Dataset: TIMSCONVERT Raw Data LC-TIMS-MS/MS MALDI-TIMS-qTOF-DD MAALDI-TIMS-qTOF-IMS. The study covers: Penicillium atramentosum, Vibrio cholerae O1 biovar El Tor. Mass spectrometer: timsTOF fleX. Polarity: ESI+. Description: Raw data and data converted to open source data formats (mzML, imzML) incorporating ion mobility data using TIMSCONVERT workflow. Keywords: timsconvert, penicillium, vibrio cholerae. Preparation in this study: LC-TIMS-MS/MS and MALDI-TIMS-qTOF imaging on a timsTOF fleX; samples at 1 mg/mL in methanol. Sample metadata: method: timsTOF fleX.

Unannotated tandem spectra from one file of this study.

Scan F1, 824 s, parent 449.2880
"98.0216","43"
"102.1285","53"
"111.0460","42"
"112.0507","39"
"127.0409","42"
"145.0749","15"
"173.1164","33"
"173.1310","27"
"266.0698","32"
"417.1793","46"
"419.1893","42"
"449.2860","140"
"449.2894","838"
"449.2928","1000"

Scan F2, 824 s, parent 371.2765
"124.0802","58"
"133.0906","384"
"134.0934","56"
"164.1090","219"
"192.1159","121"
"192.1203","51"
"193.1182","87"
"254.1456","49"
"270.3191","43"
"303.1577","27"
"315.1913","23"
"371.2796","1000"

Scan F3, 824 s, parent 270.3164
"186.2238","12"
"270.3165","157"
"270.3191","1000"

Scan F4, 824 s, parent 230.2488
"212.2379","20"
"230.2461","221"
"230.2485","598"
"230.2509","1000"

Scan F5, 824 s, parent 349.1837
"103.0151","41"
"130.0040","39"
"137.0187","39"
"257.1017","24"
"280.1104","44"
"282.9793","28"
"349.1864","1000"

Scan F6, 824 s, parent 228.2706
"98.1045","322"
"116.1422","128"
"116.1456","897"
"117.1458","209"
"228.2673","322"
"228.2697","1000"
"228.2721","981"
"228.2745","311"

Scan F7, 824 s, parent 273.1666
"201.1048","43"
"246.0067","26"
"273.1664","538"
"273.1690","1000"

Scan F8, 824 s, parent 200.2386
"116.1439","35"
"116.1456","85"
"200.2385","624"
"200.2407","1000"

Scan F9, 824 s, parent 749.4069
"528.2730","231"
"680.4835","118"
"749.4045","315"
"749.4088","1000"
"749.4131","912"

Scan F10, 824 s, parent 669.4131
"101.0597","57"
"101.0613","389"
"105.0703","370"
"105.0719","351"
"105.0735","313"
"173.1185","403"
"173.1206","407"
"173.1227","768"
"226.9513","322"
"232.9033","147"
"533.3994","223"
"589.3650","228"
"607.3819","147"
"650.5341","175"
"651.4775","123"
"657.7809","142"
"663.4754","289"
"665.4062","128"
"665.4551","261"
"665.9199","52"
"666.4338","109"
"666.4460","62"
"666.5521","190"
"667.3316","62"
"667.4500","171"
"667.5480","123"
"669.4152","555"
"669.4193","1000"

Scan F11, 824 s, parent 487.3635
"104.0700","87"
"419.2735","233"
"443.3103","122"
"471.3151","184"
"487.3610","1000"

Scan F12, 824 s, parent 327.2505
"132.9849","41"
"172.1157","67"
"267.1742","40"
"327.2533","1000"

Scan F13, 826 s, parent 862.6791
"117.0945","44"
"123.9412","57"
"158.9654","57"
"158.9674","176"
"175.0994","48"
"177.1147","54"
"200.2363","150"
"200.2385","680"
"200.2407","1000"
"200.2430","236"
"200.2452","132"
"201.1115","49"
"201.2393","67"
"226.9513","111"
"226.9584","41"
"453.0959","40"
"661.5311","47"
"661.5515","45"

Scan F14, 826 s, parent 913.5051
"200.1401","81"
"643.2753","166"
"710.3232","150"
"879.4014","36"
"910.5405","88"
"913.4994","1000"
"913.5089","544"

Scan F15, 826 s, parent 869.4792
"158.9674","98"
"170.0941","89"
"199.1331","129"
"370.2268","129"
"469.2247","164"
"863.5544","86"
"867.4642","189"
"867.5341","65"
"869.4761","1000"
"869.4854","958"

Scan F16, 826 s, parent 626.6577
"626.6547","716"
"626.6626","1000"
"626.6666","233"
"626.6705","243"

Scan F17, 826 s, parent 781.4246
"112.0524","98"
"125.0591","81"
"142.0624","80"
"143.8991","58"
"147.0784","121"
"199.1309","101"
"199.1354","61"
"227.1275","92"
"476.1579","17"
"511.3222","47"
"530.0797","20"
"648.3634","81"
"654.3121","40"
"716.4433","122"
"779.0924","55"
"779.4232","57"
"779.5776","70"
"781.4231","468"
"781.4275","1000"
"781.4319","413"
"781.4363","791"

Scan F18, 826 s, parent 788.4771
"105.0719","611"
"105.0735","1000"
"119.0865","219"
"121.0675","271"
"129.0705","336"
"161.0202","235"
"198.9993","340"
"216.9254","292"
"516.3084","308"
"663.4509","231"
"751.4434","174"
"771.4891","40"
"773.5095","89"
"781.4319","376"
"782.4218","166"
"782.4305","45"
"784.4962","223"
"785.4924","105"
"788.4759","227"
"788.4848","40"

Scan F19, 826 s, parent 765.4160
"150.9810","57"
"157.0862","52"
"184.1121","52"
"420.8896","77"
"484.1290","15"
"539.2732","71"
"628.2935","73"
"697.4271","25"
"709.0687","29"
"732.3885","52"
"763.2593","14"
"763.3946","53"
"763.4121","11"
"763.4776","24"
"765.4131","196"
"765.4175","445"
"765.4219","1000"
"765.4263","693"

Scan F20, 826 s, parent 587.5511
"130.1608","470"
"130.8269","20"
"132.1697","119"
"151.1656","73"
"518.4939","91"
"587.5441","572"
"587.5518","1000"

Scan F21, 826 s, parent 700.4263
"97.0275","247"
"105.0687","404"
"105.0703","145"
"105.0719","337"
"133.0906","160"
"165.0923","404"
"177.1147","187"
"205.1045","250"
"225.1266","169"
"342.8665","175"
"374.2971","145"
"410.2271","172"
"564.2944","187"
"667.2418","148"
"670.4172","157"
"678.4815","181"
"678.4897","160"
"683.4010","151"
"683.4465","223"
"684.4383","157"
"690.4669","190"
"693.3807","169"
"693.4432","259"
"694.3589","160"
"698.4082","178"
"700.4184","175"
"700.4268","1000"
"700.4310","190"

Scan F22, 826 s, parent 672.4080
"105.0703","1000"
"105.0719","348"
"106.0754","729"
"108.0539","279"
"116.0622","295"
"117.0723","324"
"121.0658","421"
"147.0842","356"
"147.1187","239"
"353.0922","101"
"421.2366","190"
"446.2365","227"
"507.2888","146"
"535.3245","219"
"551.3214","174"
"552.3236","275"
"637.3810","93"
"655.3837","166"
"656.3793","97"
"657.3716","186"
"669.4193","89"
"670.3682","202"
"670.3968","162"
"670.4213","113"
"670.4254","81"
"672.3991","170"
"672.4073","271"
"672.4155","206"

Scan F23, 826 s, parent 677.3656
"112.0507","90"
"170.0920","125"
"301.9482","84"
"365.1332","114"
"378.1654","99"
"380.2394","98"
"525.1758","67"
"542.1172","127"
"608.6951","45"
"609.3386","90"
"610.3414","159"
"610.3610","64"
"610.7905","15"
"612.3576","35"
"675.3239","49"
"675.3937","122"
"677.3582","480"
"677.3705","1000"

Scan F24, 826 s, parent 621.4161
"121.0658","163"
"133.0870","91"
"133.1125","68"
"147.0823","70"
"165.0923","58"
"191.1118","98"
"274.1676","67"
"305.3021","82"
"487.1866","59"
"489.2816","53"
"491.2691","49"
"527.3364","65"
"603.4081","118"
"619.3341","63"
"619.4207","72"
"619.4363","179"
"619.4442","133"
"621.4163","805"
"621.4241","1000"

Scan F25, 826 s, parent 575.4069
"118.0781","100"
"119.0503","106"
"119.0900","103"
"121.0606","117"
"121.0640","124"
"121.0675","171"
"133.0851","140"
"133.0870","81"
"133.0888","93"
"133.0906","68"
"149.0957","119"
"149.0996","83"
"165.0943","78"
"175.0367","119"
"265.1658","72"
"359.2057","143"
"363.2664","117"
"365.2691","114"
"447.2552","148"
"453.3280","109"
"557.1622","81"
"559.3801","78"
"559.3912","105"
"559.3950","99"
"573.4002","75"
"573.4456","75"
"575.4113","506"
"575.4151","1000"

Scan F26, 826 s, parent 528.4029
"130.1572","126"
"130.1590","634"
"130.1608","1000"
"130.1626","134"
"131.1633","86"
"131.1652","102"

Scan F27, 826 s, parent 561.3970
"110.1054","150"
"121.0693","129"
"137.0206","99"
"173.1268","137"
"227.2061","37"
"425.2158","71"
"494.1805","77"
"559.3875","38"
"561.3889","593"
"561.3926","330"
"561.3964","494"
"561.4001","771"
"561.4039","1000"

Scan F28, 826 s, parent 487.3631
"118.0678","73"
"329.2087","119"
"343.2265","127"
"345.2436","75"
"359.2148","102"
"470.3722","88"
"471.3357","163"
"471.3391","66"
"472.3380","64"
"487.3575","295"
"487.3610","1000"
"487.3645","969"
"487.3680","239"

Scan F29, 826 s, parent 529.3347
"101.0613","79"
"101.8715","43"
"133.0888","52"
"277.0034","48"
"379.3248","27"
"460.2279","51"
"481.2473","48"
"527.3944","296"
"529.3268","275"
"529.3378","1000"

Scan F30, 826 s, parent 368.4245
"215.2111","36"
"368.4259","191"
"368.4290","1000"

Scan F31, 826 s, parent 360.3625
"268.3093","159"
"360.3598","281"
"360.3628","787"
"360.3658","1000"

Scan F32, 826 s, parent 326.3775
"186.2238","119"
"326.3763","202"
"326.3791","1000"
"326.3820","929"

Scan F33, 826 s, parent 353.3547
"309.2939","176"
"353.3536","1000"
"353.3566","689"

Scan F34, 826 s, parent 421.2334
"146.9827","14"
"146.9846","13"
"197.1689","19"
"203.0592","19"
"225.1954","12"
"321.1416","17"
"321.1444","29"
"321.1472","64"
"321.1501","23"
"321.1586","15"
"322.1477","28"
"322.1959","10"
"355.1560","9"
"377.2164","13"
"421.2301","134"
"421.2334","876"
"421.2366","1000"

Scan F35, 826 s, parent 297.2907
"120.0784","391"
"186.2281","245"
"238.2221","245"
"256.2687","195"
"297.2873","236"
"297.2900","1000"

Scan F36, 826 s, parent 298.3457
"97.1022","79"
"102.1301","80"
"111.1192","90"
"186.0858","38"
"186.2259","164"
"254.2842","43"
"282.3178","51"
"298.3454","523"
"298.3481","1000"

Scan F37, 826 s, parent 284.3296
"109.1028","267"
"186.2259","294"
"187.2236","321"
"187.2300","128"
"200.2407","294"
"284.3313","1000"

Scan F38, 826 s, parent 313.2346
"95.0853","35"
"96.0911","29"
"133.1052","26"
"313.2361","1000"
"313.2389","433"

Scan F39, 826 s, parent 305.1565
"126.9785","47"
"142.0587","56"
"151.0121","8"
"196.9848","67"
"232.0913","33"
"259.1200","34"
"273.0959","50"
"305.1558","290"
"305.1585","1000"

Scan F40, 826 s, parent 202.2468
"116.1456","623"
"117.1475","357"
"202.2449","1000"
"202.2493","769"

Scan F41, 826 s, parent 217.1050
"129.0526","58"
"217.1046","442"
"217.1069","1000"

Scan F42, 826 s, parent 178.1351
"95.0606","53"
"97.0788","33"
"98.0795","24"
"107.0754","42"
"108.0030","48"
"108.0818","39"
"108.0851","54"
"109.0748","53"
"122.0205","24"
"123.0771","46"
"123.0947","25"
"135.0944","42"
"137.1113","39"
"159.1348","6"
"161.0784","19"
"162.0808","39"
"178.1340","180"
"178.1361","1000"
"178.1383","187"

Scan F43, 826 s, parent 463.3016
"127.0373","362"
"329.2402","196"
"463.3045","1000"

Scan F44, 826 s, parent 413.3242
"96.0818","98"
"118.0661","84"
"130.0779","90"
"130.1590","112"
"133.0888","87"
"133.0924","50"
"206.1174","101"
"206.1197","212"
"274.0342","73"
"328.2288","116"
"353.3268","42"
"371.1517","71"
"371.1639","57"
"413.3215","375"
"413.3247","1000"
"413.3279","729"

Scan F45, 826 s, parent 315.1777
"103.0408","1000"
"146.9156","670"
"273.0776","564"
"315.1773","745"
"315.1801","585"

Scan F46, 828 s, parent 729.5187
"95.0853","250"
"97.1022","335"
"109.1028","305"
"153.0522","233"
"661.5311","178"
"661.5392","924"
"661.5433","1000"
"661.5474","225"
"661.5515","199"
"661.6937","212"
"662.4825","237"
"662.5029","161"
"662.5314","220"
"662.5355","491"
"662.5477","572"
"667.8705","119"
"685.4350","123"
"686.4366","704"
"686.4407","475"
"686.4490","178"
"686.4863","199"
"687.4265","195"
"687.4306","275"
"687.5135","225"
"727.5554","127"
"727.5682","390"
"727.5724","229"
"729.5217","216"

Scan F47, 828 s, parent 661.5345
"97.1006","102"
"102.1285","116"
"109.1028","167"
"131.1652","114"
"210.0633","20"
"488.4186","146"
"592.4957","106"
"620.3531","26"
"659.5167","24"
"659.5654","94"
"661.5392","1000"

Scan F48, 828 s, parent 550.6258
"550.1828","12"
"550.6240","898"
"550.6277","572"
"550.6314","1000"
"550.6351","293"
"550.6388","469"
"550.6536","81"
"550.9207","25"

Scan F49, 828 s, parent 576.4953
"95.0344","253"
"109.0500","527"
"123.0684","230"
"178.1235","294"
"193.1511","267"
"200.2407","419"
"278.2093","281"
"291.2477","334"
"305.2690","483"
"332.2982","226"
"360.3298","257"
"388.3619","311"
"389.3622","324"
"389.3654","618"
"389.3685","473"
"390.3669","291"
"390.3701","348"
"390.3763","439"
"418.3680","1000"
"418.3712","784"
"418.3776","240"
"421.3534","284"
"434.3592","263"
"434.3658","480"
"464.3970","257"
"530.4872","247"
"530.4946","385"
"576.4998","344"

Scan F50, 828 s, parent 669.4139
"101.0597","176"
"101.0613","1000"
"145.1225","134"
"169.0877","147"
"173.1164","134"
"173.1185","127"
"173.1206","252"
"173.1227","156"
"173.1247","120"
"245.1721","115"
"245.1820","95"
"310.9135","113"
"526.2736","96"
"601.3719","46"
"631.2718","95"
"649.2812","66"
"653.4030","52"
"667.4500","52"
"669.4111","71"
"669.4152","352"
"669.4193","179"
"669.4233","164"

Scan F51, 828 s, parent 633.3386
"99.0380","70"
"141.0547","37"
"186.0858","63"
"197.1201","31"
"199.0952","97"
"200.9726","34"
"287.1548","34"
"427.1895","40"
"479.1938","77"
"480.2044","70"
"545.2603","66"
"631.4028","55"
"633.3341","168"
"633.3381","231"
"633.3420","349"
"633.3460","1000"
